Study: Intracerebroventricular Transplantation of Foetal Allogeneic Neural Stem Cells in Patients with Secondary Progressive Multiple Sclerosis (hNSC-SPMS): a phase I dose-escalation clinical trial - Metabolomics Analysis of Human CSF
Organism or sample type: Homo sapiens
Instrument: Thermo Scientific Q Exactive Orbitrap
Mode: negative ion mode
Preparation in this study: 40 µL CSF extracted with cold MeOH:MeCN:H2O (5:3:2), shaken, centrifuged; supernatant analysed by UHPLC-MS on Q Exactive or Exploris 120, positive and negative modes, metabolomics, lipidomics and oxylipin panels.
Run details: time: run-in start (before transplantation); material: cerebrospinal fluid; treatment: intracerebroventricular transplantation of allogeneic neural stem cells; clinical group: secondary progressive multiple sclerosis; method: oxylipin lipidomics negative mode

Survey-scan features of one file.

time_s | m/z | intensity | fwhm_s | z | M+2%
321 | 298.156 | 2.7e4 | 16 | - | -
321 | 301.023 | 2.0e5 | 3 | 1 | -
321 | 656.160 | 8.9e4 | 18 | - | -
321 | 729.179 | 7.0e4 | 17 | - | -
321 | 317.106 | 3.5e4 | 4 | - | -
321 | 327.181 | 2.2e4 | 4 | - | -
321 | 127.086 | 2.1e4 | 16 | - | -
321 | 224.377 | 2.0e4 | 3 | - | -
321 | 141.055 | 2.0e4 | 7 | - | -
321 | 300.025 | 2.8e5 | 3 | - | -
321 | 156.894 | 3.6e4 | 17 | - | -
321 | 393.172 | 3.1e4 | 2 | - | -
322 | 431.033 | 1.9e5 | 7 | 1 | 23
322 | 600.115 | 4.7e4 | 2 | 1 | -
322 | 128.034 | 2.9e4 | 10 | - | -
322 | 557.059 | 4.5e4 | 2 | - | -
322 | 730.179 | 4.3e4 | 17 | - | -
322 | 661.026 | 2.8e4 | 5 | - | -
322 | 559.057 | 2.8e4 | 2 | - | -
322 | 158.892 | 2.2e4 | 16 | - | -
322 | 153.066 | 2.2e4 | 16 | - | -
322 | 204.940 | 2.0e4 | 14 | - | -
322 | 568.362 | 4.4e4 | 2 | 1 | -
322 | 192.928 | 2.5e4 | 13 | - | -
322 | 144.065 | 2.4e4 | 12 | - | -
322 | 433.103 | 2.4e4 | 7 | - | -
323 | 660.028 | 3.9e4 | 5 | - | -
323 | 512.237 | 2.9e4 | 9 | - | -
323 | 153.102 | 2.3e4 | 16 | - | -
323 | 218.982 | 2.3e4 | 8 | - | -
323 | 121.039 | 3.2e4 | 18 | - | -
323 | 167.082 | 2.6e4 | 17 | - | -
324 | 509.064 | 2.6e5 | 3 | 1 | 23
324 | 589.087 | 1.7e5 | 3 | 1 | 63
324 | 391.019 | 1.5e5 | 3 | 1 | 19
324 | 531.046 | 1.5e5 | 3 | 1 | 20
324 | 524.081 | 9.2e4 | 4 | 1 | -
324 | 433.066 | 7.1e4 | 3 | 1 | 24
324 | 535.098 | 5.9e4 | 2 | 1 | 48
324 | 467.052 | 5.3e4 | 3 | - | -
324 | 437.025 | 4.8e4 | 3 | - | -
324 | 318.980 | 4.5e4 | 2 | - | -
324 | 643.141 | 4.1e4 | 3 | 1 | -
324 | 616.104 | 2.3e4 | 3 | - | -
324 | 667.048 | 2.7e5 | 3 | 1 | 37
324 | 418.959 | 1.6e5 | 3 | 1 | 20
324 | 713.053 | 9.3e4 | 3 | 1 | 42
324 | 759.044 | 8.6e4 | 3 | 1 | 53
324 | 689.093 | 7.9e4 | 3 | 1 | 55
324 | 553.109 | 7.9e4 | 3 | 1 | 40
324 | 735.035 | 4.7e4 | 3 | 1 | 47
324 | 662.055 | 4.5e4 | 3 | - | -
324 | 527.020 | 4.4e4 | 3 | - | -
324 | 491.090 | 3.7e4 | 5 | - | -
324 | 576.997 | 3.3e4 | 3 | 1 | -
324 | 663.056 | 3.3e4 | 2 | 1 | -
324 | 689.030 | 2.7e4 | 3 | - | -
324 | 593.082 | 2.7e4 | 2 | - | -
324 | 711.074 | 2.2e4 | 1 | - | -
324 | 703.108 | 2.0e4 | 4 | - | -
324 | 703.025 | 2.7e4 | 3 | - | -
324 | 683.092 | 2.6e4 | 2 | - | -
324 | 705.022 | 2.0e4 | 2 | - | -
325 | 599.321 | 3.4e4 | 3 | - | -
325 | 643.085 | 2.1e4 | 3 | - | -
325 | 113.071 | 1.5e5 | 15 | - | -
325 | 439.283 | 5.2e4 | 3 | 1 | 41
325 | 125.034 | 2.7e4 | 17 | - | -
326 | 171.019 | 2.0e4 | 16 | - | -
326 | 271.228 | 2.0e5 | 3 | 1 | -
326 | 433.011 | 1.8e5 | 3 | 1 | 26
326 | 649.089 | 1.3e5 | 3 | 1 | 70
326 | 451.023 | 1.3e5 | 3 | 1 | 26
326 | 505.051 | 5.0e4 | 4 | 1 | -
326 | 591.049 | 4.5e4 | 3 | 1 | 26
326 | 773.095 | 3.3e4 | 3 | 1 | 45
327 | 595.102 | 2.1e5 | 3 | 1 | 35
327 | 493.070 | 1.1e5 | 4 | 1 | 25
327 | 569.068 | 3.0e4 | 5 | - | -
327 | 676.109 | 2.2e4 | 2 | 1 | -
327 | 573.090 | 3.4e4 | 2 | - | -
327 | 537.114 | 3.0e4 | 4 | - | -
327 | 575.087 | 2.0e4 | 4 | - | -
327 | 659.402 | 4.4e4 | 3 | 1 | -
327 | 369.301 | 2.9e4 | 3 | - | -
327 | 489.278 | 2.6e4 | 3 | - | -
328 | 227.201 | 9.5e4 | 3 | 1 | -
328 | 295.189 | 4.1e4 | 3 | - | -
328 | 654.459 | 2.2e4 | 5 | - | -
328 | 307.047 | 3.5e4 | 3 | - | -
328 | 127.038 | 2.3e4 | 8 | - | -
328 | 541.142 | 2.0e4 | 6 | - | -
329 | 707.077 | 3.0e5 | 3 | 1 | 77
329 | 581.049 | 3.0e5 | 3 | 1 | 36
329 | 490.997 | 1.7e5 | 3 | 1 | 27
329 | 739.088 | 1.2e5 | 2 | 1 | 45
329 | 224.032 | 1.0e5 | 5 | - | -
329 | 717.105 | 9.5e4 | 3 | 1 | 46
329 | 649.035 | 7.5e4 | 2 | 1 | 31
329 | 641.107 | 3.9e4 | 4 | 1 | -
329 | 761.132 | 3.7e4 | 3 | 1 | 42
329 | 755.133 | 2.8e4 | 2 | 1 | -
329 | 721.129 | 1.6e5 | 3 | 1 | 82
329 | 734.096 | 6.6e4 | 3 | 1 | 51
329 | 159.008 | 3.8e4 | 3 | - | -
329 | 233.028 | 3.6e4 | 3 | - | -
329 | 749.149 | 2.3e4 | 3 | - | -
330 | 568.362 | 2.9e5 | 3 | 1 | -
330 | 691.428 | 5.6e4 | 5 | - | -
330 | 636.350 | 3.5e4 | 3 | - | -
330 | 597.080 | 3.4e4 | 3 | 1 | -
330 | 685.417 | 2.6e4 | 4 | 1 | -
331 | 395.220 | 9.6e4 | 2 | 1 | -
331 | 579.071 | 2.0e4 | 8 | - | -
331 | 659.027 | 1.2e5 | 3 | 1 | 45
331 | 731.067 | 7.5e4 | 5 | 1 | 66
331 | 248.960 | 7.0e4 | 14 | - | -
331 | 299.259 | 5.3e4 | 3 | - | -
331 | 643.086 | 4.5e4 | 3 | 1 | 34
331 | 613.542 | 3.7e4 | 3 | - | -
331 | 585.510 | 5.2e4 | 3 | 1 | -
331 | 474.192 | 4.1e4 | 3 | - | -
331 | 470.198 | 3.0e4 | 2 | - | -
331 | 692.431 | 2.4e4 | 5 | - | -
331 | 306.919 | 2.0e4 | 15 | - | -
331 | 407.265 | 2.0e4 | 3 | - | -
331 | 129.975 | 2.0e4 | 14 | - | -
332 | 115.919 | 2.2e5 | 9 | - | -
332 | 103.039 | 9.2e4 | 17 | - | -
332 | 159.893 | 3.5e4 | 17 | - | -
332 | 116.920 | 3.2e4 | 6 | - | -
332 | 352.286 | 3.1e4 | 2 | - | -
332 | 297.244 | 1.1e5 | 4 | 1 | -
332 | 655.068 | 4.8e4 | 3 | 1 | 43
332 | 433.030 | 3.7e4 | 8 | - | -
333 | 613.076 | 2.4e5 | 2 | 1 | 36
333 | 649.054 | 7.4e4 | 2 | 1 | 66
333 | 343.053 | 3.6e4 | 6 | - | -
333 | 717.444 | 3.3e4 | 5 | 1 | -
333 | 659.082 | 2.6e4 | 2 | - | -
333 | 282.995 | 9.4e4 | 5 | - | -
333 | 497.093 | 1.5e5 | 6 | 1 | 52
333 | 374.064 | 6.7e4 | 6 | - | -
333 | 375.060 | 2.3e4 | 5 | - | -
334 | 557.060 | 2.0e5 | 3 | 1 | 65
334 | 739.088 | 1.8e5 | 2 | 1 | 42
334 | 387.097 | 9.9e4 | 3 | 1 | 13
334 | 785.093 | 9.6e4 | 2 | 1 | 44
334 | 775.184 | 4.6e4 | 3 | 1 | 56
334 | 223.376 | 4.6e4 | 2 | - | -
334 | 740.122 | 3.7e4 | 2 | 1 | 53
334 | 561.054 | 2.8e4 | 3 | - | -
334 | 505.142 | 2.3e4 | 1 | - | -
334 | 238.672 | 2.2e4 | 3 | - | -
334 | 565.017 | 2.1e4 | 4 | - | -
334 | 490.996 | 3.0e5 | 2 | 1 | 30
334 | 734.096 | 1.6e5 | 2 | 1 | 46
334 | 446.085 | 1.0e5 | 2 | - | -
334 | 723.128 | 9.8e4 | 3 | 1 | 37
334 | 722.130 | 8.1e4 | 2 | - | -
334 | 649.035 | 7.6e4 | 1 | 1 | -
334 | 755.133 | 6.2e4 | 2 | 1 | 42
334 | 457.317 | 6.2e4 | 3 | - | -
334 | 611.115 | 6.1e4 | 3 | 1 | 27
334 | 775.148 | 5.7e4 | 3 | 1 | 46
334 | 641.108 | 4.6e4 | 3 | 1 | 43
334 | 163.061 | 4.5e4 | 2 | - | -
334 | 759.114 | 4.2e4 | 2 | 1 | -
334 | 525.079 | 4.1e4 | 2 | - | -
334 | 627.056 | 3.7e4 | 3 | 1 | 34
334 | 747.119 | 2.7e4 | 2 | - | -
334 | 450.044 | 2.5e4 | 2 | - | -
334 | 448.083 | 2.4e4 | 2 | - | -
334 | 168.102 | 2.2e4 | 15 | - | -
334 | 316.057 | 2.2e4 | 3 | - | -
334 | 164.818 | 2.1e4 | 3 | - | -
334 | 770.134 | 2.1e4 | 2 | 1 | -
334 | 761.133 | 3.0e5 | 3 | 1 | 48
334 | 657.047 | 7.4e4 | 3 | 1 | 44
334 | 748.146 | 3.3e4 | 2 | 1 | 57
334 | 480.310 | 2.8e4 | 2 | - | -
334 | 160.973 | 2.8e4 | 3 | - | -
335 | 511.234 | 7.5e4 | 18 | - | -
335 | 423.193 | 2.4e4 | 7 | - | -
335 | 429.195 | 7.7e4 | 2 | - | -
335 | 463.234 | 6.2e4 | 16 | 1 | -
335 | 187.097 | 4.2e4 | 17 | - | -
335 | 729.087 | 2.7e4 | 3 | 1 | -
335 | 132.922 | 2.3e4 | 15 | - | -
335 | 625.130 | 2.1e4 | 3 | - | -
335 | 666.537 | 2.0e4 | 2 | - | -
335 | 477.162 | 2.0e4 | 1 | - | -
336 | 493.069 | 2.9e5 | 3 | 1 | -
336 | 112.984 | 2.7e5 | 2 | - | -
336 | 375.025 | 1.7e5 | 2 | - | -
336 | 139.006 | 1.0e5 | 5 | - | -
336 | 509.010 | 8.8e4 | 3 | 1 | 34
336 | 667.533 | 8.4e4 | 2 | 1 | -
336 | 573.091 | 5.7e4 | 2 | 1 | 55
336 | 421.030 | 5.4e4 | 2 | - | -
336 | 505.149 | 5.1e4 | 2 | - | -
336 | 519.103 | 4.9e4 | 2 | - | -
336 | 185.118 | 4.8e4 | 18 | - | -
336 | 474.192 | 4.5e4 | 2 | - | -
336 | 377.021 | 3.3e4 | 1 | - | -
336 | 418.959 | 2.7e4 | 3 | - | -
336 | 242.176 | 2.3e4 | 3 | - | -
336 | 613.541 | 2.3e4 | 2 | - | -
336 | 600.109 | 2.0e4 | 1 | - | -
336 | 537.114 | 2.0e5 | 2 | 1 | 32
336 | 407.265 | 1.2e5 | 2 | 1 | -
336 | 269.212 | 1.0e5 | 10 | - | -
336 | 302.985 | 5.7e4 | 2 | - | -
336 | 504.151 | 5.2e4 | 2 | - | -
336 | 627.146 | 4.5e4 | 2 | 1 | -
336 | 583.119 | 4.4e4 | 2 | - | -
336 | 475.160 | 3.4e4 | 3 | - | -
336 | 281.249 | 3.4e4 | 3 | - | -
336 | 173.117 | 3.1e4 | 16 | - | -
336 | 469.161 | 2.2e4 | 2 | - | -
336 | 645.065 | 2.0e4 | 1 | - | -
336 | 470.198 | 7.4e4 | 2 | 1 | -
336 | 725.088 | 5.5e4 | 1 | 1 | -
336 | 397.236 | 4.2e4 | 2 | - | -
336 | 133.049 | 2.5e4 | 2 | - | -
336 | 131.034 | 2.4e4 | 7 | - | -
337 | 253.217 | 1.2e5 | 3 | - | -
337 | 323.220 | 8.6e4 | 4 | - | -
337 | 502.089 | 2.1e5 | 3 | - | -
337 | 537.417 | 1.1e5 | 2 | - | -
337 | 301.006 | 9.5e4 | 3 | - | -
338 | 505.926 | 2.5e5 | 3 | - | -
338 | 639.127 | 1.9e5 | 3 | - | -
338 | 686.171 | 1.8e5 | 2 | - | -
338 | 375.059 | 1.3e5 | 3 | - | -
338 | 461.386 | 1.2e5 | 3 | - | -
338 | 345.032 | 9.1e4 | 2 | - | -
338 | 145.050 | 5.6e4 | 6 | - | -
338 | 283.264 | 2.9e5 | 5 | - | -
338 | 431.123 | 2.8e5 | 2 | - | -
338 | 633.057 | 2.8e5 | 2 | - | -
338 | 339.002 | 2.7e5 | 3 | - | -
338 | 115.405 | 2.2e5 | 2 | - | -
338 | 120.825 | 2.2e5 | 2 | - | -
338 | 460.840 | 2.0e5 | 2 | - | -
338 | 653.088 | 1.9e5 | 1 | - | -
338 | 461.400 | 1.4e5 | 2 | - | -
338 | 461.840 | 1.2e5 | 2 | - | -
338 | 355.018 | 1.0e5 | 3 | - | -
338 | 355.032 | 1.0e5 | 1 | - | -
338 | 120.959 | 9.9e4 | 3 | - | -
338 | 191.019 | 9.7e4 | 25 | - | -
338 | 560.150 | 9.5e4 | 3 | - | -
338 | 103.038 | 8.7e4 | 3 | - | -
338 | 530.135 | 7.5e4 | 2 | - | -
338 | 281.016 | 2.4e5 | 3 | - | -
338 | 537.133 | 2.4e5 | 3 | 1 | -
338 | 549.131 | 2.0e5 | 4 | - | -
338 | 208.976 | 1.8e5 | 2 | - | -
338 | 550.131 | 1.6e5 | 3 | - | -
338 | 567.161 | 1.2e5 | 4 | - | -
338 | 641.126 | 1.0e5 | 2 | - | -
338 | 340.203 | 7.3e4 | 8 | - | -
338 | 143.070 | 4.2e4 | 20 | - | -
339 | 529.104 | 2.1e5 | 3 | - | -
339 | 134.893 | 9.7e4 | 3 | - | -
339 | 579.179 | 1.1e5 | 4 | - | -
339 | 393.070 | 1.6e5 | 3 | - | -
339 | 566.163 | 1.4e5 | 4 | - | -
339 | 505.940 | 2.7e5 | 5 | - | -
339 | 449.044 | 1.9e5 | 3 | - | -
339 | 525.076 | 1.3e5 | 1 | - | -
339 | 505.920 | 1.3e5 | 3 | - | -
339 | 510.321 | 1.2e5 | 3 | - | -
339 | 450.043 | 9.7e4 | 2 | - | -
339 | 495.048 | 8.4e4 | 2 | - | -
340 | 367.264 | 9.8e4 | 2 | - | -
341 | 709.075 | 2.7e5 | 2 | 1 | -
341 | 312.506 | 2.4e5 | 2 | - | -
341 | 164.820 | 2.3e5 | 3 | - | -
341 | 509.010 | 2.2e5 | 1 | - | -
341 | 100.932 | 2.0e5 | 5 | - | -
341 | 167.019 | 1.7e5 | 4 | - | -
341 | 734.095 | 1.6e5 | 1 | - | -
341 | 445.333 | 8.2e4 | 2 | - | -
341 | 656.913 | 7.7e4 | 3 | - | -
341 | 222.683 | 7.7e4 | 2 | - | -
341 | 418.960 | 5.2e4 | 2 | - | -
341 | 761.131 | 4.6e4 | 2 | - | -
341 | 187.097 | 3.4e4 | 4 | - | -
341 | 707.076 | 2.4e5 | 2 | - | -
341 | 581.050 | 2.1e5 | 2 | - | -
341 | 672.146 | 2.0e5 | 3 | - | -
341 | 700.187 | 2.0e5 | 2 | 1 | -
341 | 708.076 | 2.0e5 | 1 | - | -
341 | 136.047 | 1.7e5 | 3 | - | -
341 | 211.046 | 1.6e5 | 2 | - | -
341 | 285.065 | 1.5e5 | 3 | - | -
341 | 582.050 | 1.4e5 | 1 | 1 | -
341 | 210.066 | 1.3e5 | 3 | - | -
341 | 222.679 | 1.2e5 | 3 | - | -
341 | 283.086 | 9.9e4 | 4 | - | -
341 | 490.998 | 9.5e4 | 2 | - | -
341 | 241.039 | 8.8e4 | 6 | - | -
341 | 313.501 | 7.9e4 | 2 | - | -
341 | 227.022 | 7.6e4 | 2 | - | -
341 | 265.148 | 6.8e4 | 4 | - | -
341 | 358.993 | 6.3e4 | 2 | - | -
341 | 243.053 | 5.6e4 | 2 | - | -
341 | 159.893 | 4.2e4 | 3 | - | -
341 | 315.057 | 2.4e5 | 3 | - | -
341 | 699.186 | 2.2e5 | 3 | - | -
341 | 357.014 | 1.2e5 | 2 | - | -
341 | 133.068 | 8.5e4 | 1 | - | -
341 | 150.988 | 7.2e4 | 2 | - | -
341 | 375.025 | 6.0e4 | 2 | - | -
341 | 152.005 | 5.8e4 | 1 | - | -
341 | 361.081 | 3.8e4 | 3 | - | -
341 | 159.978 | 2.8e4 | 3 | - | -
342 | 300.043 | 3.0e5 | 2 | - | -
342 | 433.103 | 2.8e5 | 2 | 1 | 14
342 | 239.445 | 1.2e5 | 2 | - | -
342 | 223.375 | 1.1e5 | 3 | - | -
342 | 301.041 | 6.8e4 | 2 | - | -
342 | 297.581 | 6.5e4 | 2 | - | -
342 | 378.276 | 6.1e4 | 6 | - | -
342 | 360.085 | 5.6e4 | 2 | - | -
342 | 315.659 | 4.9e4 | 2 | - | -
342 | 226.024 | 1.7e5 | 2 | - | -
342 | 238.672 | 1.0e5 | 3 | - | -
342 | 499.364 | 5.8e4 | 3 | - | -
342 | 750.079 | 5.2e4 | 3 | - | -
342 | 422.190 | 4.4e4 | 4 | - | -
342 | 745.117 | 1.1e5 | 2 | - | -
342 | 746.120 | 1.0e5 | 2 | 1 | -
342 | 539.432 | 3.9e4 | 4 | - | -
342 | 299.259 | 3.7e4 | 2 | - | -
342 | 129.054 | 3.3e4 | 5 | - | -
343 | 467.110 | 3.4e4 | 2 | - | -
343 | 544.153 | 2.4e4 | 2 | - | -
344 | 521.137 | 1.9e5 | 2 | 1 | 28
344 | 530.137 | 2.2e4 | 2 | - | -
344 | 433.030 | 2.1e4 | 2 | - | -
344 | 795.148 | 1.7e5 | 2 | 1 | 92
344 | 613.076 | 1.4e5 | 2 | 1 | 40
344 | 785.054 | 1.0e5 | 2 | 1 | 94
344 | 432.032 | 4.8e4 | 6 | - | -
344 | 749.077 | 4.4e4 | 2 | - | -
345 | 659.027 | 2.1e5 | 3 | 1 | 49
345 | 669.121 | 1.2e5 | 2 | - | -
345 | 641.014 | 3.7e4 | 5 | - | -
345 | 449.312 | 2.3e4 | 4 | - | -
345 | 157.097 | 3.0e4 | 3 | - | -
345 | 139.086 | 2.6e4 | 2 | - | -
345 | 156.066 | 2.2e4 | 3 | - | -
345 | 491.359 | 2.0e4 | 4 | - | -
345 | 597.080 | 1.1e5 | 3 | 1 | 40
345 | 152.071 | 2.5e4 | 3 | - | -
346 | 589.070 | 1.2e5 | 2 | 1 | -
346 | 771.116 | 9.6e4 | 2 | 1 | 60
346 | 477.344 | 7.7e4 | 2 | - | -
346 | 735.064 | 5.8e4 | 6 | 1 | -
346 | 232.924 | 4.2e4 | 2 | - | -
346 | 305.964 | 3.6e4 | 1 | - | -
346 | 705.141 | 2.9e4 | 3 | - | -
346 | 216.124 | 2.7e4 | 4 | - | -
346 | 317.019 | 2.4e4 | 2 | - | -
346 | 732.067 | 2.8e5 | 5 | - | -
346 | 701.166 | 2.4e5 | 3 | 1 | 35
346 | 733.065 | 2.2e5 | 5 | - | -
346 | 697.147 | 1.9e5 | 2 | 1 | 55
346 | 423.009 | 1.7e5 | 3 | 1 | 23
346 | 522.326 | 1.4e5 | 2 | 1 | -
346 | 695.166 | 1.3e5 | 2 | - | -
346 | 304.964 | 1.3e5 | 2 | - | -
346 | 539.093 | 1.3e5 | 3 | 1 | 26
346 | 538.096 | 1.1e5 | 3 | - | -
346 | 710.165 | 1.0e5 | 2 | 1 | 38
346 | 465.056 | 1.0e5 | 2 | 1 | 28
346 | 700.149 | 7.4e4 | 2 | - | -
346 | 519.834 | 7.0e4 | 2 | - | -
346 | 703.142 | 5.6e4 | 1 | - | -
346 | 682.150 | 5.6e4 | 3 | 1 | -
346 | 274.972 | 4.3e4 | 2 | - | -
346 | 453.038 | 4.3e4 | 1 | - | -
346 | 715.181 | 3.7e4 | 2 | - | -
346 | 713.165 | 3.1e4 | 1 | - | -
346 | 414.997 | 3.1e4 | 4 | - | -
346 | 716.182 | 3.1e4 | 2 | - | -
346 | 393.017 | 3.0e4 | 2 | - | -
346 | 725.176 | 2.9e4 | 2 | - | -
346 | 739.191 | 2.9e4 | 2 | - | -
346 | 696.147 | 2.3e5 | 2 | - | -
346 | 347.011 | 1.4e5 | 2 | - | -
346 | 463.096 | 1.1e5 | 2 | 1 | 21
346 | 571.112 | 8.6e4 | 3 | 1 | 66
346 | 681.152 | 7.5e4 | 2 | - | -
346 | 343.053 | 4.2e4 | 3 | - | -
346 | 389.059 | 4.2e4 | 3 | - | -
346 | 714.163 | 2.9e4 | 1 | - | -
